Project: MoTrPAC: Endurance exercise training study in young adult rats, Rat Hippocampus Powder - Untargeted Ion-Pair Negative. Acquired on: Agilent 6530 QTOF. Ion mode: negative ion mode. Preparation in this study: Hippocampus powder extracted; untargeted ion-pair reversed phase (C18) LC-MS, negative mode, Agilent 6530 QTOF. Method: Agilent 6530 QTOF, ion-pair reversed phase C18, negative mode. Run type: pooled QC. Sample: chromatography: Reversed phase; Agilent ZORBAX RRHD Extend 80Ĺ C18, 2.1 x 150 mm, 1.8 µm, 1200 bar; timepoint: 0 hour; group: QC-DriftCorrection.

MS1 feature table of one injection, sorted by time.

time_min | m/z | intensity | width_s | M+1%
0.12 | 624.872 | 1.1e3 | 9 | -
0.17 | 740.940 | 1.1e3 | 10 | -
0.22 | 732.909 | 1.1e3 | 14 | -
0.23 | 576.937 | 1.6e3 | 16 | -
0.23 | 656.958 | 1.4e3 | 12 | -
0.23 | 554.886 | 1.2e3 | 11 | -
0.28 | 234.976 | 2.2e3 | 11 | -
0.32 | 59.015 | 4.4e3 | 8 | -
0.32 | 310.202 | 2.9e3 | 7 | -
0.32 | 527.013 | 1.1e3 | 14 | -
0.33 | 539.001 | 1.2e3 | 6 | -
0.37 | 600.958 | 1.1e3 | 11 | -
0.38 | 694.912 | 1.2e3 | 18 | -
0.40 | 534.914 | 1.7e3 | 10 | -
0.42 | 614.917 | 1.4e3 | 10 | -
0.42 | 236.971 | 1.2e3 | 14 | -
0.45 | 450.913 | 1.2e3 | 24 | -
0.47 | 616.920 | 1.7e3 | 15 | -
0.48 | 638.969 | 1.3e3 | 32 | -
0.50 | 614.923 | 1.3e3 | 24 | -
0.50 | 692.914 | 1.3e3 | 47 | -
0.53 | 610.904 | 1.3e3 | 28 | -
0.53 | 776.910 | 1.2e3 | 11 | -
0.57 | 630.881 | 1.2e3 | 22 | -
0.62 | 612.903 | 1.4e3 | 5 | -
0.63 | 558.962 | 1.5e3 | 27 | -
0.63 | 576.940 | 1.3e3 | 23 | -
0.63 | 594.934 | 1.3e3 | 13 | -
0.65 | 698.932 | 1.3e3 | 22 | -
0.75 | 476.963 | 1.3e3 | 40 | -
0.77 | 1037.930 | 2.0e3 | 24 | -
0.77 | 658.935 | 1.1e3 | 20 | -
0.78 | 334.978 | 1.2e3 | 31 | -
0.78 | 594.934 | 1.2e3 | 5 | -
0.78 | 634.936 | 1.1e3 | 20 | -
0.80 | 636.884 | 1.1e3 | 13 | -
0.82 | 694.905 | 1.4e3 | 8 | -
0.82 | 622.967 | 1.1e3 | 12 | -
0.83 | 716.927 | 1.3e3 | 12 | 40
0.85 | 116.929 | 2.4e3 | 21 | -
0.85 | 734.916 | 1.5e3 | 11 | -
0.85 | 492.949 | 1.4e3 | 11 | -
0.88 | 522.971 | 1.3e3 | 45 | -
0.88 | 710.879 | 1.2e3 | 36 | -
0.92 | 640.954 | 1.5e3 | 9 | -
0.92 | 574.958 | 1.4e3 | 8 | -
0.98 | 640.973 | 2.9e3 | 6 | -
1.02 | 816.931 | 1.5e3 | 6 | -
1.03 | 1132.933 | 4.2e3 | 8 | 53
1.03 | 1038.944 | 3.1e3 | 7 | -
1.05 | 1052.927 | 3.3e3 | 7 | -
1.07 | 1116.957 | 5.0e3 | 6 | -
1.07 | 1036.955 | 3.9e3 | 6 | -
1.07 | 774.960 | 3.8e3 | 4 | -
1.07 | 954.945 | 3.7e3 | 6 | -
1.08 | 381.029 | 5.6e3 | 5 | -
1.08 | 1188.437 | 2.9e3 | 6 | -
1.08 | 690.946 | 2.4e3 | 7 | -
1.08 | 569.040 | 2.3e3 | 6 | -
1.08 | 715.067 | 2.0e3 | 9 | -
1.08 | 1185.948 | 1.9e3 | 7 | -
1.10 | 634.938 | 5.4e3 | 7 | -
1.10 | 1048.966 | 4.9e3 | 5 | 86
1.10 | 1189.014 | 4.4e3 | 4 | -
1.10 | 1048.896 | 4.4e3 | 8 | -
1.10 | 1155.442 | 4.3e3 | 5 | -
1.10 | 1074.434 | 3.9e3 | 5 | -
1.10 | 1041.910 | 3.8e3 | 4 | -
1.10 | 1179.957 | 3.7e3 | 6 | -
1.10 | 967.958 | 3.7e3 | 6 | -
1.10 | 1106.444 | 3.7e3 | 7 | -
1.10 | 966.957 | 3.6e3 | 6 | -
1.10 | 536.958 | 3.5e3 | 8 | -
1.10 | 1008.467 | 3.0e3 | 4 | -
1.10 | 1140.459 | 2.9e3 | 6 | -
1.10 | 881.038 | 2.7e3 | 6 | -
1.10 | 799.030 | 2.7e3 | 6 | -
1.10 | 1181.946 | 2.5e3 | 9 | -
1.10 | 976.449 | 2.3e3 | 5 | -
1.12 | 1097.949 | 5.4e3 | 9 | -
1.12 | 354.965 | 5.1e3 | 6 | -
1.12 | 1156.441 | 5.1e3 | 5 | 52
1.12 | 1122.852 | 4.7e3 | 6 | -
1.12 | 928.886 | 4.6e3 | 6 | -
1.12 | 983.936 | 4.5e3 | 6 | -
1.12 | 1178.911 | 4.4e3 | 7 | -
1.12 | 1163.428 | 4.3e3 | 5 | 196
1.12 | 940.864 | 4.3e3 | 6 | -
1.12 | 1123.430 | 4.2e3 | 6 | 137
1.12 | 1114.437 | 4.2e3 | 4 | 203
1.12 | 1197.435 | 4.0e3 | 9 | 119
1.12 | 1025.439 | 3.9e3 | 5 | 122
1.12 | 1065.444 | 3.8e3 | 6 | 196
1.12 | 159.000 | 3.8e3 | 5 | -
1.12 | 982.935 | 3.7e3 | 5 | -
1.12 | 1137.908 | 3.7e3 | 4 | -
1.12 | 1171.418 | 3.7e3 | 5 | -
1.12 | 1130.967 | 3.6e3 | 6 | -
1.12 | 684.999 | 3.4e3 | 8 | -
1.12 | 451.953 | 3.3e3 | 6 | -
1.12 | 487.032 | 3.2e3 | 5 | -
1.12 | 1147.443 | 3.2e3 | 7 | 223
1.12 | 1081.420 | 3.1e3 | 6 | -
1.12 | 1039.915 | 3.1e3 | 5 | -
1.12 | 1026.869 | 3.0e3 | 7 | -
1.12 | 241.009 | 2.9e3 | 5 | -
1.12 | 1024.443 | 2.8e3 | 4 | -
1.12 | 1093.906 | 2.7e3 | 5 | 89
1.12 | 1165.934 | 2.7e3 | 5 | -
1.12 | 388.053 | 2.6e3 | 6 | -
1.12 | 979.019 | 2.5e3 | 6 | -
1.12 | 933.944 | 2.4e3 | 4 | -
1.12 | 1011.021 | 2.4e3 | 6 | -
1.12 | 701.049 | 2.4e3 | 6 | -
1.12 | 1090.470 | 2.4e3 | 4 | -
1.12 | 950.909 | 2.4e3 | 6 | -
1.12 | 783.058 | 2.3e3 | 6 | -
1.12 | 815.010 | 2.2e3 | 6 | -
1.12 | 1145.897 | 2.1e3 | 7 | -
1.12 | 685.078 | 1.9e3 | 6 | -
1.13 | 1082.975 | 3.5e3 | 5 | -
1.13 | 1058.453 | 3.3e3 | 6 | -
1.22 | 316.117 | 5.1e3 | 4 | -
1.22 | 361.139 | 4.6e3 | 3 | -
1.22 | 127.052 | 2.6e3 | 5 | -
1.23 | 278.981 | 2.9e3 | 5 | -
1.23 | 573.220 | 2.6e3 | 4 | -
1.25 | 1009.176 | 4.4e3 | 4 | -
1.25 | 973.208 | 3.7e3 | 4 | -
1.25 | 459.140 | 3.5e3 | 5 | -
1.25 | 848.195 | 2.4e3 | 3 | -
1.25 | 1155.373 | 1.3e3 | 7 | -
1.27 | 852.247 | 1.9e3 | 4 | -
1.27 | 993.308 | 1.5e3 | 6 | -
1.28 | 364.092 | 3.0e3 | 6 | -
1.28 | 727.230 | 2.0e3 | 5 | -
1.28 | 464.079 | 1.6e3 | 4 | -
1.28 | 111.947 | 1.2e3 | 5 | -
1.28 | 831.255 | 1.1e3 | 5 | -
1.30 | 1073.394 | 5.2e3 | 5 | 34
1.30 | 601.202 | 3.4e3 | 4 | -
1.32 | 1041.494 | 5.5e3 | 4 | 65
1.32 | 407.201 | 3.3e3 | 5 | -
1.32 | 276.132 | 2.9e3 | 4 | -
1.32 | 519.219 | 2.7e3 | 4 | -
1.32 | 669.339 | 2.3e3 | 5 | -
1.32 | 1057.422 | 1.5e3 | 4 | -
1.32 | 669.201 | 1.2e3 | 6 | -
1.32 | 800.411 | 1.1e3 | 4 | -
1.33 | 1045.010 | 4.5e3 | 6 | 26
1.33 | 1079.451 | 3.3e3 | 4 | 47
1.33 | 277.060 | 2.3e3 | 5 | -
1.33 | 539.198 | 1.9e3 | 4 | -
1.33 | 670.267 | 1.8e3 | 4 | -
1.33 | 1063.476 | 1.5e3 | 4 | -
1.33 | 686.238 | 1.4e3 | 4 | -
1.35 | 464.248 | 4.3e3 | 3 | -
1.35 | 283.114 | 4.2e3 | 4 | -
1.35 | 466.123 | 3.3e3 | 9 | -
1.35 | 472.180 | 2.7e3 | 4 | -
1.35 | 796.283 | 2.6e3 | 4 | -
1.35 | 169.062 | 2.2e3 | 4 | -
1.35 | 487.179 | 1.7e3 | 4 | -
1.38 | 307.074 | 2.8e3 | 4 | -
1.38 | 173.094 | 2.4e3 | 4 | -
1.40 | 506.144 | 4.6e3 | 5 | -
1.40 | 689.210 | 3.4e3 | 4 | -
1.40 | 242.080 | 3.4e3 | 6 | -
1.40 | 1102.316 | 2.5e3 | 3 | -
1.40 | 941.233 | 2.3e3 | 4 | -
1.40 | 758.167 | 2.3e3 | 6 | -
1.40 | 961.297 | 2.2e3 | 3 | -
1.40 | 482.130 | 2.1e3 | 4 | -
1.40 | 617.148 | 2.0e3 | 5 | -
1.40 | 1082.254 | 1.8e3 | 6 | -
1.40 | 265.027 | 1.5e3 | 6 | -
1.40 | 716.120 | 1.5e3 | 7 | -
1.40 | 774.139 | 1.4e3 | 6 | -
1.40 | 168.044 | 1.3e3 | 5 | -
1.40 | 425.146 | 1.3e3 | 11 | -
1.42 | 1060.271 | 5.4e3 | 4 | -
1.42 | 1018.223 | 4.6e3 | 4 | -
1.42 | 422.049 | 3.9e3 | 5 | -
1.42 | 971.248 | 3.5e3 | 7 | 34
1.42 | 563.069 | 3.3e3 | 5 | -
1.42 | 899.185 | 3.3e3 | 6 | -
1.42 | 1112.266 | 3.1e3 | 6 | 50
1.42 | 830.228 | 3.0e3 | 5 | 32
1.42 | 835.158 | 2.9e3 | 4 | -
1.42 | 383.097 | 2.9e3 | 5 | -
1.42 | 967.153 | 2.6e3 | 12 | -
1.42 | 694.138 | 2.4e3 | 4 | -
1.42 | 1181.223 | 2.3e3 | 5 | 50
1.42 | 998.156 | 1.9e3 | 4 | -
1.42 | 1056.179 | 1.8e3 | 4 | -
1.42 | 749.228 | 1.6e3 | 4 | -
1.42 | 857.141 | 1.4e3 | 8 | -
1.42 | 1014.128 | 1.3e3 | 6 | -
1.42 | 384.083 | 1.2e3 | 5 | -
1.43 | 303.013 | 5.7e3 | 18 | -
